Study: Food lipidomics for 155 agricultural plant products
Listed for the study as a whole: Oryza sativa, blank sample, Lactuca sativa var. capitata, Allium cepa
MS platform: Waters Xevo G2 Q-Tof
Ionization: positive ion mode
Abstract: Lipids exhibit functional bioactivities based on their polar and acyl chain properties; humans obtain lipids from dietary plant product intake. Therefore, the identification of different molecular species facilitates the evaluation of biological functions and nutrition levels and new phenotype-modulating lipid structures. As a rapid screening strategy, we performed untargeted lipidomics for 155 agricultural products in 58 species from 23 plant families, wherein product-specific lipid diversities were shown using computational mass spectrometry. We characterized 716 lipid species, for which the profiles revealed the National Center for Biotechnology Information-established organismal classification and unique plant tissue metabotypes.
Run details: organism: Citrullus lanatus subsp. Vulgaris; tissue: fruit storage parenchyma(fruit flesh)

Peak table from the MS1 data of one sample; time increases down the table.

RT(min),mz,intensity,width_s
6.57,142.125,5.3e2,2
6.57,873.714,9.3e2,1
6.57,149.026,7.1e2,4
6.57,726.687,4.3e2,2
6.58,167.034,5.0e2,6
6.58,874.647,4.3e2,2
6.58,872.572,4.0e2,4
6.58,301.222,3.6e2,3
6.58,475.415,5.7e2,2
6.58,158.153,3.8e2,3
6.58,859.679,3.6e2,3
6.58,758.570,3.0e2,3
6.58,1050.810,9.5e2,1
6.58,788.625,7.3e2,2
6.58,151.119,4.6e2,2
6.59,760.589,7.5e2,2
6.59,183.148,7.4e2,2
6.59,652.655,5.6e2,6
6.59,787.596,5.0e2,4
6.59,874.724,5.0e2,2
6.59,125.108,4.5e2,3
6.59,867.645,3.8e2,2
6.60,984.799,6.6e2,6
6.60,750.654,4.1e2,2
6.60,696.683,6.6e2,5
6.60,338.346,6.1e2,2
6.60,867.686,5.2e2,4
6.60,207.160,4.9e2,7
6.60,782.571,3.7e2,3
6.60,888.630,3.6e2,1
6.61,866.656,9.4e2,3
6.61,190.960,8.0e2,3
6.61,786.611,8.0e2,2
6.61,474.421,7.5e2,2
6.61,137.108,5.7e2,2
6.61,188.961,1.1e3,6
6.61,912.707,6.8e2,3
6.61,128.112,6.3e2,2
6.61,761.588,4.5e2,2
6.62,1076.826,4.8e2,2
